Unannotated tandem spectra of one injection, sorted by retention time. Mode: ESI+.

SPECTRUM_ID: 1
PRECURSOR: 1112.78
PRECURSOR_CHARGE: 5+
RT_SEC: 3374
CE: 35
m/z: 780.36; int: 36
m/z: 959.39; int: 34
m/z: 1052.73; int: 28
m/z: 1138.28; int: 31
m/z: 1143.40; int: 40
m/z: 1161.67; int: 25
m/z: 1171.77; int: 45
m/z: 1214.75; int: 52
m/z: 1224.28; int: 27
m/z: 1225.34; int: 100
m/z: 1252.94; int: 26
m/z: 1275.45; int: 24
m/z: 1281.95; int: 37
m/z: 1332.33; int: 26
m/z: 1333.02; int: 29
m/z: 1428.28; int: 25
m/z: 1437.38; int: 34
m/z: 1438.29; int: 65
//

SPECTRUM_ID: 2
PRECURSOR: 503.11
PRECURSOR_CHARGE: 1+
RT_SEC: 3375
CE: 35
m/z: 221.04; int: 6
m/z: 265.01; int: 7
m/z: 281.09; int: 100
m/z: 298.37; int: 5
m/z: 298.98; int: 5
m/z: 340.97; int: 16
m/z: 389.04; int: 4
m/z: 415.12; int: 31
m/z: 443.03; int: 7
m/z: 444.00; int: 7
m/z: 456.97; int: 6
m/z: 462.07; int: 7
m/z: 482.89; int: 7
m/z: 484.30; int: 16
m/z: 485.12; int: 29
//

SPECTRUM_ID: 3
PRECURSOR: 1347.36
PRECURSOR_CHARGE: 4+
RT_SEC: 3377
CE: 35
m/z: 657.40; int: 42
m/z: 1116.46; int: 35
m/z: 1197.27; int: 36
m/z: 1270.16; int: 54
m/z: 1274.64; int: 100
m/z: 1275.43; int: 47
m/z: 1320.15; int: 83
m/z: 1403.92; int: 34
m/z: 1426.29; int: 41
m/z: 1440.68; int: 34
m/z: 1480.76; int: 42
m/z: 1523.16; int: 36
m/z: 1545.32; int: 48
m/z: 1577.59; int: 51
m/z: 1678.88; int: 35
m/z: 1693.16; int: 35
m/z: 1693.76; int: 35
m/z: 1956.41; int: 42
//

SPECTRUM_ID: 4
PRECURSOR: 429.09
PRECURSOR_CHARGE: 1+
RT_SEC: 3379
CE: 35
m/z: 318.95; int: 5
m/z: 341.10; int: 100
m/z: 358.73; int: 10
m/z: 410.40; int: 6
m/z: 411.09; int: 9
//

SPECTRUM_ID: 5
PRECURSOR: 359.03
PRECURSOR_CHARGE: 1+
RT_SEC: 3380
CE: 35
m/z: 267.81; int: 4
m/z: 268.87; int: 15
m/z: 270.04; int: 21
m/z: 271.16; int: 10
m/z: 285.19; int: 5
m/z: 317.77; int: 7
m/z: 327.09; int: 7
m/z: 340.03; int: 5
m/z: 341.11; int: 100
m/z: 342.01; int: 7
m/z: 358.70; int: 5
//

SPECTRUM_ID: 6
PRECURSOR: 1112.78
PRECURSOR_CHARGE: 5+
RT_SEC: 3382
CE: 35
m/z: 958.83; int: 59
m/z: 959.70; int: 91
m/z: 1004.89; int: 44
m/z: 1049.55; int: 50
m/z: 1053.40; int: 58
m/z: 1192.06; int: 59
m/z: 1196.13; int: 51
m/z: 1201.56; int: 78
m/z: 1220.69; int: 56
m/z: 1224.91; int: 95
m/z: 1225.68; int: 71
m/z: 1253.33; int: 100
m/z: 1266.24; int: 50
m/z: 1281.59; int: 46
m/z: 1332.66; int: 52
m/z: 1343.92; int: 93
m/z: 1437.83; int: 49
m/z: 1438.51; int: 64
//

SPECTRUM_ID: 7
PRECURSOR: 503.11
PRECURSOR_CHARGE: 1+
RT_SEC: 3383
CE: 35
m/z: 221.15; int: 8
m/z: 281.02; int: 100
m/z: 298.70; int: 10
m/z: 341.08; int: 12
m/z: 388.50; int: 4
m/z: 408.95; int: 6
m/z: 414.62; int: 5
m/z: 415.24; int: 24
m/z: 443.04; int: 7
m/z: 443.92; int: 5
m/z: 467.00; int: 5
m/z: 484.23; int: 14
m/z: 485.09; int: 28
m/z: 486.06; int: 5
//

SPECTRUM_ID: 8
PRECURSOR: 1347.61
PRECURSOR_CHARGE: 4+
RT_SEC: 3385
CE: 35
m/z: 1055.14; int: 100
m/z: 1089.54; int: 43
m/z: 1197.63; int: 44
m/z: 1224.23; int: 94
m/z: 1239.09; int: 52
m/z: 1267.72; int: 85
m/z: 1286.84; int: 33
m/z: 1320.60; int: 45
m/z: 1332.98; int: 34
m/z: 1372.07; int: 37
m/z: 1455.26; int: 46
m/z: 1577.68; int: 35
m/z: 1660.94; int: 34
m/z: 1691.64; int: 39
m/z: 1693.38; int: 55
m/z: 1732.18; int: 38
m/z: 1875.57; int: 34
m/z: 1956.91; int: 55
//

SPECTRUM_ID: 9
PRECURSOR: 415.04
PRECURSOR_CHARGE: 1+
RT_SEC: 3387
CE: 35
m/z: 327.03; int: 100
m/z: 344.63; int: 11
m/z: 396.22; int: 8
m/z: 396.99; int: 14
m/z: 398.74; int: 4
//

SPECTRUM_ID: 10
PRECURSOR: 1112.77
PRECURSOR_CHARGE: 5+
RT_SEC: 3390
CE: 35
m/z: 975.53; int: 42
m/z: 1009.33; int: 47
m/z: 1052.95; int: 100
m/z: 1053.64; int: 83
m/z: 1067.83; int: 42
m/z: 1090.17; int: 45
m/z: 1171.28; int: 54
m/z: 1196.58; int: 67
m/z: 1197.26; int: 60
m/z: 1205.68; int: 41
m/z: 1220.65; int: 41
m/z: 1224.59; int: 78
m/z: 1225.35; int: 69
m/z: 1253.01; int: 61
m/z: 1253.81; int: 58
m/z: 1282.21; int: 68
m/z: 1437.46; int: 39
m/z: 1438.36; int: 77
//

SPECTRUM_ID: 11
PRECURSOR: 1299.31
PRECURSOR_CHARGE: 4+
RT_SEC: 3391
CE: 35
m/z: 939.48; int: 41
m/z: 1001.28; int: 47
m/z: 1103.94; int: 39
m/z: 1125.79; int: 70
m/z: 1281.02; int: 76
m/z: 1287.41; int: 37
m/z: 1365.95; int: 43
m/z: 1379.13; int: 34
m/z: 1509.75; int: 57
m/z: 1522.25; int: 87
m/z: 1547.62; int: 41
m/z: 1581.25; int: 49
m/z: 1609.15; int: 65
m/z: 1624.34; int: 100
m/z: 1634.74; int: 64
m/z: 1651.10; int: 76
m/z: 1726.61; int: 66
m/z: 1745.79; int: 53
//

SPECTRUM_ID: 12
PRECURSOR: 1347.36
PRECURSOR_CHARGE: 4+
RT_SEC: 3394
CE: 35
m/z: 1211.38; int: 16
m/z: 1270.27; int: 32
m/z: 1274.99; int: 100
m/z: 1276.15; int: 17
m/z: 1288.12; int: 15
m/z: 1311.31; int: 29
m/z: 1361.80; int: 16
m/z: 1426.91; int: 29
m/z: 1474.93; int: 16
m/z: 1480.92; int: 57
m/z: 1542.10; int: 20
m/z: 1602.38; int: 16
m/z: 1640.26; int: 14
m/z: 1684.33; int: 29
m/z: 1692.85; int: 16
m/z: 1693.99; int: 15
m/z: 1858.72; int: 15
m/z: 1956.54; int: 15
//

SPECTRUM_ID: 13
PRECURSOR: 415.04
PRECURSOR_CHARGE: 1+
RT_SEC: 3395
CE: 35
m/z: 326.94; int: 100
m/z: 344.86; int: 12
m/z: 396.17; int: 7
m/z: 397.00; int: 15
m/z: 399.15; int: 6
//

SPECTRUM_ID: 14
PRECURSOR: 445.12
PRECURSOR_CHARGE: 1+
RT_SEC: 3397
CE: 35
m/z: 330.96; int: 4
m/z: 341.01; int: 18
m/z: 350.92; int: 6
m/z: 386.01; int: 5
m/z: 401.25; int: 4
m/z: 404.10; int: 4
m/z: 427.00; int: 23
m/z: 429.03; int: 100
//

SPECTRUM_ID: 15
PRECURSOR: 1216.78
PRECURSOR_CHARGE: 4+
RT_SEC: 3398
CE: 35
m/z: 722.12; int: 52
m/z: 1122.48; int: 75
m/z: 1143.96; int: 52
m/z: 1151.38; int: 50
m/z: 1184.56; int: 79
m/z: 1186.99; int: 87
m/z: 1198.23; int: 74
m/z: 1260.83; int: 100
m/z: 1321.07; int: 55
m/z: 1328.09; int: 52
m/z: 1363.25; int: 76
m/z: 1396.57; int: 73
m/z: 1430.20; int: 64
m/z: 1431.81; int: 49
m/z: 1456.18; int: 49
m/z: 1475.21; int: 46
m/z: 1486.89; int: 57
m/z: 1550.79; int: 63
//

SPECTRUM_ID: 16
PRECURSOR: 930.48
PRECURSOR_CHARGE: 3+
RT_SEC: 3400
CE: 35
m/z: 854.66; int: 49
m/z: 858.64; int: 80
m/z: 882.04; int: 51
m/z: 882.78; int: 57
m/z: 906.88; int: 69
m/z: 910.74; int: 100
m/z: 911.94; int: 61
m/z: 912.87; int: 59
m/z: 952.48; int: 62
m/z: 960.60; int: 61
m/z: 968.61; int: 88
m/z: 990.14; int: 52
m/z: 1068.34; int: 62
m/z: 1086.75; int: 53
m/z: 1110.59; int: 52
m/z: 1183.16; int: 52
m/z: 1196.47; int: 54
m/z: 1215.84; int: 46
//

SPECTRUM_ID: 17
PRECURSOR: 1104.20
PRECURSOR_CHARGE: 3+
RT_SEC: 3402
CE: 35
m/z: 719.36; int: 34
m/z: 776.50; int: 55
m/z: 830.43; int: 51
m/z: 925.33; int: 35
m/z: 1018.59; int: 29
m/z: 1067.92; int: 27
m/z: 1072.37; int: 63
m/z: 1073.62; int: 37
m/z: 1081.64; int: 24
m/z: 1086.68; int: 100
m/z: 1177.47; int: 36
m/z: 1185.20; int: 28
m/z: 1203.65; int: 45
m/z: 1223.30; int: 27
m/z: 1332.51; int: 26
m/z: 1424.80; int: 55
m/z: 1468.54; int: 68
m/z: 1973.77; int: 27
//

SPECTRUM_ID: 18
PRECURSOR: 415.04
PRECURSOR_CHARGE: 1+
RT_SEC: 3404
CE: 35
m/z: 326.95; int: 100
m/z: 344.84; int: 9
m/z: 396.42; int: 9
m/z: 397.11; int: 11
//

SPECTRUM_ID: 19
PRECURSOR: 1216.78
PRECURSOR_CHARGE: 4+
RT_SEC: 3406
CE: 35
m/z: 675.42; int: 30
m/z: 986.03; int: 38
m/z: 1152.19; int: 46
m/z: 1171.56; int: 37
m/z: 1195.83; int: 38
m/z: 1196.75; int: 46
m/z: 1198.41; int: 46
m/z: 1318.10; int: 33
m/z: 1321.34; int: 33
m/z: 1322.73; int: 46
m/z: 1343.38; int: 40
m/z: 1357.32; int: 100
m/z: 1392.47; int: 50
m/z: 1462.91; int: 29
m/z: 1491.89; int: 58
m/z: 1585.83; int: 39
m/z: 1605.93; int: 30
m/z: 1773.41; int: 27
//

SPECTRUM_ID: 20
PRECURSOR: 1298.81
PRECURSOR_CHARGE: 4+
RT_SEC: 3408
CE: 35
m/z: 853.79; int: 48
m/z: 1082.28; int: 26
m/z: 1102.82; int: 25
m/z: 1210.23; int: 37
m/z: 1228.52; int: 56
m/z: 1250.89; int: 58
m/z: 1257.77; int: 57
m/z: 1357.43; int: 41
m/z: 1367.99; int: 48
m/z: 1378.23; int: 26
m/z: 1387.84; int: 100
m/z: 1395.73; int: 36
m/z: 1439.69; int: 47
m/z: 1516.77; int: 36
m/z: 1571.03; int: 25
m/z: 1602.18; int: 66
m/z: 1603.39; int: 28
m/z: 1734.33; int: 29
//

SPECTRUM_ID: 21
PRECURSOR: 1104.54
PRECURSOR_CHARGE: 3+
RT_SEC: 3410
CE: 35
m/z: 427.36; int: 43
m/z: 776.37; int: 63
m/z: 937.28; int: 40
m/z: 944.81; int: 50
m/z: 1034.87; int: 47
m/z: 1043.61; int: 40
m/z: 1055.92; int: 44
m/z: 1068.38; int: 100
m/z: 1083.99; int: 47
m/z: 1085.72; int: 43
m/z: 1086.60; int: 71
m/z: 1091.84; int: 71
m/z: 1150.57; int: 54
m/z: 1215.60; int: 50
m/z: 1258.63; int: 44
m/z: 1283.46; int: 42
m/z: 1424.64; int: 56
m/z: 1468.82; int: 43
//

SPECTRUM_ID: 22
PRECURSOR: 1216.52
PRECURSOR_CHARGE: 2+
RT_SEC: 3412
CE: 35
m/z: 920.77; int: 55
m/z: 965.78; int: 51
m/z: 1115.34; int: 59
m/z: 1151.42; int: 75
m/z: 1175.00; int: 100
m/z: 1193.20; int: 46
m/z: 1194.75; int: 71
m/z: 1264.00; int: 69
m/z: 1273.22; int: 55
m/z: 1279.25; int: 48
m/z: 1313.96; int: 58
m/z: 1327.43; int: 76
m/z: 1422.92; int: 52
m/z: 1447.65; int: 61
m/z: 1462.22; int: 79
m/z: 1552.77; int: 84
m/z: 1573.51; int: 78
m/z: 1737.37; int: 47
//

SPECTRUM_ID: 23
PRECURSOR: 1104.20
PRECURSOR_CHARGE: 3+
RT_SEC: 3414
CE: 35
m/z: 719.48; int: 88
m/z: 776.46; int: 86
m/z: 830.31; int: 69
m/z: 1018.69; int: 59
m/z: 1072.45; int: 61
m/z: 1073.53; int: 53
m/z: 1086.41; int: 54
m/z: 1090.15; int: 58
m/z: 1134.83; int: 62
m/z: 1177.68; int: 51
m/z: 1222.96; int: 59
m/z: 1232.16; int: 70
m/z: 1296.54; int: 100
m/z: 1316.47; int: 53
m/z: 1317.76; int: 54
m/z: 1424.54; int: 52
m/z: 1425.43; int: 77
m/z: 1459.40; int: 56
//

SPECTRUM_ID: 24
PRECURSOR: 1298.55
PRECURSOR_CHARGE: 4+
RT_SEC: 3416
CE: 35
m/z: 688.68; int: 22
m/z: 780.45; int: 12
m/z: 987.14; int: 14
m/z: 1092.16; int: 14
m/z: 1186.67; int: 13
m/z: 1193.02; int: 22
m/z: 1244.55; int: 12
m/z: 1267.82; int: 22
m/z: 1325.89; int: 100
m/z: 1345.92; int: 52
m/z: 1355.93; int: 17
m/z: 1362.17; int: 24
m/z: 1386.34; int: 58
m/z: 1394.40; int: 25
m/z: 1431.27; int: 21
m/z: 1633.15; int: 28
m/z: 1804.42; int: 28
m/z: 1895.78; int: 15
//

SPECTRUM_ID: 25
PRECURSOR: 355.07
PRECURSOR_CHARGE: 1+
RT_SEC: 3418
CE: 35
m/z: 266.98; int: 100
m/z: 284.92; int: 14
m/z: 339.07; int: 5
//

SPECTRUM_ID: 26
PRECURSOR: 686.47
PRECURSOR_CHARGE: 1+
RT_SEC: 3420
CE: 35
m/z: 549.70; int: 5
m/z: 571.98; int: 10
m/z: 626.82; int: 18
m/z: 639.43; int: 5
m/z: 640.28; int: 6
m/z: 643.39; int: 5
m/z: 650.08; int: 7
m/z: 668.33; int: 100
m/z: 675.48; int: 7
//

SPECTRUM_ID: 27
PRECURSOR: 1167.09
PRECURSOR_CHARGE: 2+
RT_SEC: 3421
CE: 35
m/z: 839.23; int: 30
m/z: 916.41; int: 26
m/z: 1052.44; int: 26
m/z: 1070.07; int: 31
m/z: 1115.06; int: 27
m/z: 1118.42; int: 30
m/z: 1127.59; int: 43
m/z: 1129.12; int: 26
m/z: 1140.48; int: 28
m/z: 1142.03; int: 39
m/z: 1148.51; int: 35
m/z: 1279.83; int: 58
m/z: 1281.25; int: 100
m/z: 1353.38; int: 99
m/z: 1356.60; int: 51
m/z: 1392.62; int: 32
m/z: 1396.82; int: 43
m/z: 1439.37; int: 32
//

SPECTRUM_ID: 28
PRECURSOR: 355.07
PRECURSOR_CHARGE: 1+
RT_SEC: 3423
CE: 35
m/z: 267.00; int: 100
m/z: 284.92; int: 14
//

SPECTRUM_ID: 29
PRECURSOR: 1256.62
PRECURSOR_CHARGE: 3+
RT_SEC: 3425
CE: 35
m/z: 505.37; int: 10
m/z: 695.53; int: 22
m/z: 998.07; int: 9
m/z: 1077.57; int: 11
m/z: 1215.26; int: 11
m/z: 1238.65; int: 10
m/z: 1260.33; int: 24
m/z: 1271.84; int: 19
m/z: 1404.53; int: 14
m/z: 1408.54; int: 18
m/z: 1486.33; int: 12
m/z: 1523.74; int: 14
m/z: 1528.16; int: 100
m/z: 1566.76; int: 15
m/z: 1635.32; int: 22
m/z: 1640.00; int: 29
m/z: 1685.32; int: 13
m/z: 1686.01; int: 24
//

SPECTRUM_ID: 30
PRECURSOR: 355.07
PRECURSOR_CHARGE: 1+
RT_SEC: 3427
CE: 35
m/z: 267.04; int: 100
m/z: 284.87; int: 14
m/z: 339.09; int: 4
//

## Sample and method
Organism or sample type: Homo sapiens
MS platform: Thermo LTQ XL
Preparation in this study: Sweat pooled, frozen, lyophilized; SDS-PAGE in 2 gels (175 ug peptides or 2 ug protein), slices excised, in-gel digested, reversed-phase nanoLC-MS/MS (Easy-Spray PepMap) on LTQ XL.
Sample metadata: fraction: gel slice D; method: gel loaded with 2ug_Protein; material: sweat; treatment: exercise on treadmill
Data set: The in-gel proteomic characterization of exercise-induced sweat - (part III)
